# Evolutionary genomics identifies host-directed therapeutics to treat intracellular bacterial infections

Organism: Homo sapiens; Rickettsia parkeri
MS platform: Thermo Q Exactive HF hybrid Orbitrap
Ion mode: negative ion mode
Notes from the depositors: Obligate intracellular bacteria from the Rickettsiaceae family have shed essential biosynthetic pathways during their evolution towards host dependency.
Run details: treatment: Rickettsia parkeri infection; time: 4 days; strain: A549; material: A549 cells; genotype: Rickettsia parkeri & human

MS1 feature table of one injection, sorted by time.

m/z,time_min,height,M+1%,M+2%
168.832,6.96,3.3e5,-,-
232.854,6.96,2.7e5,-,-
215.877,6.96,2.6e5,-,-
158.863,6.96,2.6e5,-,-
195.033,6.96,1.7e5,-,-
98.939,6.96,1.7e5,-,-
144.067,6.96,1.7e5,-,-
78.959,6.96,1.5e5,-,-
174.947,6.96,1.3e5,-,-
112.963,6.96,1.2e5,-,-
184.985,6.96,1.1e5,-,-
283.089,6.96,9.8e4,-,-
332.697,6.97,1.2e6,-,-
176.837,6.97,1.0e6,-,-
258.764,6.97,9.5e5,-,-
334.694,6.97,9.2e5,-,-
195.762,6.97,4.9e5,-,-
336.691,6.97,4.4e5,-,-
173.843,6.97,3.6e5,-,-
404.632,6.97,2.3e5,-,-
130.051,6.97,1.9e5,-,-
170.848,6.97,1.8e5,-,-
121.904,6.97,1.8e5,-,-
113.989,6.97,1.6e5,-,-
257.744,6.97,1.3e5,-,-
196.895,6.97,1.1e5,-,-
285.814,6.97,9.7e4,-,-
87.009,6.98,9.6e5,-,-
117.019,6.98,8.5e5,-,-
166.836,6.98,8.5e5,-,-
197.758,6.98,6.3e5,-,-
256.767,6.98,6.2e5,-,-
68.996,6.98,5.8e5,-,-
119.054,6.98,4.7e5,-,-
184.007,6.98,3.7e5,-,-
484.556,6.98,3.4e5,-,-
158.082,6.98,3.1e5,-,-
199.754,6.98,3.0e5,-,-
183.082,6.98,3.0e5,-,-
88.004,6.98,2.4e5,-,-
216.854,6.98,2.0e5,-,-
133.067,6.98,1.9e5,-,-
105.019,6.98,1.9e5,-,-
478.565,6.98,1.8e5,-,-
142.051,6.98,1.7e5,-,-
112.999,6.98,1.5e5,-,-
166.064,6.98,1.4e5,-,-
177.837,6.98,1.4e5,-,-
169.863,6.98,1.3e5,-,-
178.051,6.98,1.3e5,-,-
145.050,6.98,1.3e5,-,-
255.745,6.98,1.2e5,-,-
338.689,6.98,1.1e5,-,-
121.029,6.98,9.7e4,-,-
99.009,6.98,9.6e4,-,-
408.627,6.98,6.0e5,-,-
330.700,6.98,6.0e5,-,-
116.035,6.98,5.8e5,-,-
406.630,6.98,5.6e5,-,-
482.560,6.98,4.3e5,-,-
197.819,6.98,4.0e5,-,-
197.816,6.98,4.0e5,-,-
480.562,6.98,4.0e5,-,-
410.624,6.98,3.6e5,-,-
195.819,6.98,3.4e5,-,-
102.020,6.98,2.6e5,-,-
554.494,6.98,2.6e5,-,-
164.897,6.98,2.2e5,-,-
632.422,6.98,2.0e5,-,-
630.425,6.98,1.9e5,-,-
486.554,6.98,1.8e5,-,-
94.995,6.98,1.7e5,-,-
90.988,6.98,1.5e5,-,-
412.621,6.98,1.4e5,-,-
119.035,6.98,1.4e5,-,-
628.427,6.98,1.4e5,-,-
702.360,6.98,1.3e5,-,-
634.419,6.98,1.2e5,-,-
197.860,6.99,7.3e5,-,-
195.862,6.99,5.8e5,-,-
199.858,6.99,3.4e5,-,-
175.840,6.99,3.3e5,-,-
153.903,6.99,2.7e5,-,-
556.492,6.99,2.7e5,-,-
558.489,6.99,2.5e5,-,-
704.358,6.99,2.1e5,-,-
199.814,6.99,1.7e5,-,-
708.352,6.99,1.6e5,-,-
257.896,6.99,1.4e5,-,-
560.486,6.99,1.4e5,-,-
268.793,6.99,9.5e4,-,-
195.906,6.99,9.4e4,-,-
128.035,7.00,6.6e5,-,-
706.355,7.00,2.2e5,-,-
780.287,7.00,1.3e5,-,-
782.285,7.00,1.2e5,-,-
171.860,7.00,9.8e4,-,-
228.070,7.01,1.3e5,-,-
298.807,7.01,1.4e5,-,-
234.851,7.01,1.4e5,-,-
130.087,7.01,1.1e5,-,-
178.834,7.01,1.1e5,-,-
126.905,7.02,8.4e5,-,-
165.894,7.02,5.9e5,-,-
173.926,7.02,3.8e5,-,-
315.833,7.02,2.6e5,-,-
243.062,7.02,2.2e5,-,-
137.898,7.02,2.0e5,-,-
153.834,7.02,1.8e5,-,-
317.830,7.02,1.8e5,-,-
179.892,7.02,1.4e5,-,-
257.745,7.02,1.4e5,-,-
101.024,7.02,1.3e5,-,-
259.886,7.02,1.0e5,-,-
223.839,7.02,9.4e4,-,-
213.880,7.03,6.2e5,-,-
117.929,7.03,5.6e5,11,-
267.848,7.03,2.1e5,-,-
142.929,7.03,1.3e5,-,-
119.907,7.03,5.5e5,-,-
265.851,7.03,3.5e5,-,-
114.934,7.03,2.2e5,-,-
255.897,7.03,1.4e5,-,-
118.927,7.03,1.3e5,-,-
132.012,7.04,2.5e5,-,-
118.924,7.04,1.1e5,-,-
99.926,7.05,6.7e5,-,-
279.767,7.05,1.0e5,-,-
316.723,7.05,1.7e5,-,-
277.770,7.05,1.2e5,-,-
189.035,7.06,2.3e5,-,-
151.061,7.06,1.1e5,-,-
187.038,7.07,6.7e5,-,-
125.873,7.07,3.9e5,-,-
190.861,7.07,1.6e5,-,-
318.720,7.07,1.5e5,-,-
197.067,7.07,1.3e5,-,-
206.840,7.07,1.2e5,-,-
122.894,7.07,1.1e5,-,-
90.028,7.07,1.0e5,-,-
208.837,7.07,9.8e4,-,-
183.834,7.08,3.1e5,-,-
163.847,7.08,2.6e5,-,-
90.987,7.08,2.3e5,-,-
211.831,7.08,1.6e5,-,-
165.844,7.08,9.4e4,-,-
198.808,7.09,1.1e6,-,-
196.811,7.09,9.7e5,-,-
181.837,7.09,8.9e5,-,-
179.840,7.09,8.8e5,-,-
203.799,7.09,4.2e5,-,-
203.844,7.09,3.1e5,-,-
161.850,7.09,2.6e5,-,-
127.870,7.09,2.2e5,-,-
242.790,7.09,1.2e5,-,-
159.860,7.09,1.1e5,-,-
212.075,7.10,2.9e5,-,-
197.857,7.12,6.3e5,-,-
195.860,7.12,5.1e5,-,-
199.855,7.12,2.9e5,-,-
91.019,7.12,2.7e5,-,-
96.922,7.12,1.1e5,-,-
91.000,7.12,9.4e4,-,-
182.871,7.12,5.5e5,-,-
195.826,7.12,1.4e5,-,-
197.790,7.12,9.4e4,-,-
244.835,7.12,9.2e4,-,-
184.868,7.13,3.4e5,-,-
138.881,7.13,1.4e5,-,-
195.763,7.14,3.6e5,-,-
197.825,7.14,9.5e4,-,-
166.861,7.14,9.4e4,-,-
197.862,7.15,4.3e5,-,-
195.864,7.15,3.5e5,-,-
199.873,7.15,1.7e5,-,-
201.870,7.15,1.3e5,-,-
92.928,7.15,9.2e5,-,-
75.009,7.15,5.8e5,-,-
94.925,7.15,5.3e5,-,-
170.902,7.15,2.2e5,-,-
122.025,7.15,1.0e5,-,-
314.036,7.16,1.2e5,-,-
172.899,7.16,9.5e4,-,-
240.104,7.17,9.5e5,21,-
215.868,7.17,6.4e5,-,-
290.929,7.17,1.1e5,-,-
223.077,7.17,9.7e4,-,-
217.865,7.18,4.4e5,-,-
130.087,7.18,2.7e5,-,-
283.078,7.18,1.9e5,-,-
338.019,7.18,1.0e5,-,-
187.038,7.19,7.6e5,-,-
391.993,7.19,1.2e5,-,-
282.084,7.19,6.5e5,15,-
318.061,7.19,5.5e5,-,-
189.035,7.19,2.6e5,-,-
151.061,7.19,2.3e5,-,-
320.058,7.19,2.2e5,-,-
197.067,7.19,1.6e5,-,-
601.153,7.19,1.2e5,-,-
189.040,7.19,1.1e5,-,-
219.862,7.19,9.3e4,-,-
192.900,7.20,1.3e5,-,-
220.083,7.20,9.2e4,-,-
256.822,7.21,8.6e5,-,-
221.842,7.21,5.9e5,-,-
90.988,7.21,2.4e5,-,-
126.881,7.21,1.4e5,-,-
297.869,7.22,8.6e5,10,105
253.827,7.22,8.2e5,-,-
261.892,7.22,5.6e5,-,-
195.815,7.22,4.4e5,-,-
301.863,7.22,3.5e5,-,-
233.155,7.22,2.3e5,-,-
220.853,7.22,1.2e5,-,-
213.873,7.22,9.3e4,-,-
177.903,7.22,1.0e5,-,-
263.889,7.23,3.3e5,-,-
64.455,7.23,1.4e5,-,-
64.456,7.23,9.4e4,-,-
258.819,7.24,8.7e5,-,-
219.845,7.24,7.4e5,-,-
261.813,7.24,6.2e5,-,-
247.112,7.24,3.7e5,-,-
199.858,7.24,1.8e5,-,-
63.956,7.24,1.4e5,-,-
183.043,7.24,1.3e5,-,-
234.851,7.24,1.2e5,-,-
63.957,7.24,1.0e5,-,-
197.754,7.25,2.4e5,-,-
91.006,7.25,1.8e5,-,-
235.109,7.25,1.3e5,-,-
269.845,7.25,1.0e5,-,-
215.140,7.26,4.2e5,-,-
91.020,7.27,2.5e5,-,-
223.839,7.27,1.2e5,-,-
255.751,7.27,1.0e5,-,-
199.755,7.27,9.9e4,-,-
257.747,7.27,9.6e4,-,-
169.834,7.28,6.6e5,-,-
197.759,7.28,2.8e5,-,-
195.763,7.28,2.2e5,-,-
320.075,7.28,2.1e5,-,-
190.072,7.28,1.6e5,-,-
160.881,7.28,1.4e5,-,-
340.034,7.28,1.4e5,-,-
162.879,7.28,1.3e5,-,-
336.091,7.29,3.0e5,-,-
346.963,7.29,2.1e5,-,-
64.519,7.29,1.7e5,-,-
235.926,7.29,1.6e5,-,-
382.940,7.29,1.5e5,-,-
348.960,7.29,1.4e5,-,-
332.007,7.29,1.4e5,-,-
384.937,7.29,1.3e5,-,-
334.005,7.29,1.3e5,-,-
64.520,7.29,1.2e5,-,-
173.829,7.29,1.0e5,-,-
285.094,7.29,5.5e5,8,-
167.837,7.31,5.2e5,-,-
267.848,7.31,3.5e5,-,-
260.816,7.31,3.0e5,16,12
232.854,7.31,1.7e5,-,-
171.831,7.31,2.8e5,-,-
160.834,7.31,1.1e5,-,-
317.830,7.32,2.4e5,-,-
146.046,7.33,2.1e5,-,-
195.859,7.33,1.3e5,-,-
160.879,7.34,2.5e5,-,-
315.833,7.35,3.0e5,-,-
197.857,7.35,1.7e5,-,-
265.851,7.36,4.5e5,-,-
160.061,7.36,2.5e5,-,-
91.020,7.36,2.3e5,-,-
255.897,7.36,1.3e5,-,-
257.895,7.36,1.2e5,-,-
126.881,7.36,1.9e5,-,-
190.928,7.37,6.7e5,-,-
170.871,7.37,3.7e5,-,-
146.938,7.37,2.9e5,-,-
197.755,7.37,1.4e5,-,-
128.878,7.37,1.4e5,-,-
172.868,7.38,2.8e5,-,-
154.928,7.38,2.7e5,-,-
182.896,7.38,1.2e5,-,-
158.847,7.38,1.0e6,-,-
187.861,7.38,5.2e5,6,-
166.833,7.38,5.0e5,-,-
161.842,7.38,3.4e5,-,-
180.900,7.38,3.2e5,-,-
136.910,7.38,1.3e5,-,-
257.741,7.38,9.7e4,-,-
78.959,7.38,9.5e4,-,-
90.987,7.39,2.3e5,-,-
320.092,7.40,1.9e5,-,-
252.994,7.40,1.0e5,-,-
258.056,7.41,9.8e5,10,-
283.078,7.41,2.2e5,-,-
229.937,7.41,1.9e5,-,-
187.072,7.41,1.7e5,-,-
426.022,7.41,1.3e5,-,-
148.044,7.41,1.3e5,-,-
160.849,7.41,1.1e5,-,-
184.986,7.41,1.1e5,-,-
233.930,7.41,1.0e5,-,-
277.033,7.43,1.1e5,-,-
136.863,7.43,8.3e5,-,-
61.988,7.43,7.7e5,-,-
155.010,7.43,3.7e5,-,-
242.052,7.43,3.2e5,-,-
257.063,7.43,2.8e5,-,-
111.020,7.43,2.1e5,-,-
91.006,7.43,1.8e5,-,-
98.972,7.43,1.1e5,-,-
156.094,7.43,1.1e5,-,-
142.982,7.43,1.1e5,-,-
138.860,7.43,1.1e5,-,-
225.062,7.44,1.2e6,9,-
102.957,7.44,1.0e6,-,-
293.049,7.44,5.9e5,-,-
113.024,7.44,3.2e5,-,-
161.045,7.44,2.7e5,-,-
119.035,7.44,2.6e5,-,-
91.020,7.44,2.4e5,-,-
164.957,7.44,2.4e5,-,-
123.902,7.44,2.1e5,-,-
134.047,7.44,1.9e5,-,-
326.903,7.44,1.8e5,-,-
172.958,7.44,1.7e5,-,-
71.014,7.44,1.6e5,-,-
131.035,7.44,1.4e5,-,-
101.024,7.44,1.4e5,-,-
232.944,7.44,1.1e5,-,-
334.076,7.44,1.1e5,-,-
264.934,7.44,9.7e4,-,-
258.916,7.44,9.6e4,-,-
266.088,7.45,7.3e5,12,-
374.907,7.45,4.1e5,-,-
442.894,7.45,3.5e5,-,-
510.882,7.45,2.9e5,-,-
578.869,7.45,2.6e5,-,-
394.891,7.45,2.4e5,-,-
143.035,7.45,1.5e5,-,-
444.891,7.45,1.3e5,-,-
376.904,7.45,1.2e5,-,-
220.082,7.45,1.2e5,-,-
651.871,7.45,1.4e5,-,-
719.859,7.45,1.0e5,-,-
112.962,7.46,6.4e5,-,-
98.907,7.46,1.0e5,-,-
90.987,7.47,1.5e5,-,-
68.996,7.50,2.7e5,-,-
170.944,7.51,3.3e5,-,-
84.009,7.51,1.4e5,-,-
104.954,7.52,1.0e6,-,-
306.919,7.52,5.6e5,-,-
72.988,7.52,1.2e5,-,-
238.932,7.53,6.4e5,-,-
62.240,7.53,5.9e5,-,-
79.237,7.53,4.2e5,-,-
68.996,7.53,4.0e5,-,-
62.242,7.53,3.9e5,-,-
79.239,7.53,2.9e5,-,-
240.929,7.53,2.5e5,-,-
96.234,7.53,2.3e5,-,-
96.236,7.53,1.9e5,-,-
113.231,7.53,1.4e5,-,-
113.233,7.53,1.4e5,-,-
725.876,7.54,2.9e5,52,-
623.393,7.54,2.8e5,-,-
861.850,7.54,1.9e5,-,-
65.434,7.54,1.5e5,-,-
130.228,7.54,1.2e5,-,-
554.904,7.54,1.3e5,-,-
657.387,7.55,2.4e5,-,-
308.916,7.55,1.7e5,-,-
860.848,7.56,1.0e6,-,-
622.892,7.56,8.6e5,-,-
318.952,7.56,8.4e5,-,-
826.855,7.56,6.7e5,13,-
249.033,7.56,6.5e5,-,-
182.977,7.56,5.0e5,-,-
248.976,7.56,2.9e5,-,-
385.076,7.56,2.0e5,-,-
578.869,7.56,1.4e5,-,-
65.435,7.56,1.3e5,-,-
725.375,7.56,3.5e5,-,-
180.963,7.56,2.8e5,-,-
67.988,7.56,9.4e4,-,-
758.867,7.57,7.3e5,-,-
248.885,7.57,4.6e5,-,-
316.840,7.57,3.2e5,-,-
759.369,7.57,2.5e5,-,-
861.350,7.57,2.3e5,-,-
690.880,7.59,1.0e6,-,-
180.926,7.59,4.7e5,-,-
657.889,7.59,4.1e5,40,-
316.848,7.59,3.9e5,-,-
84.991,7.59,3.4e5,-,-
157.012,7.59,2.0e5,-,-
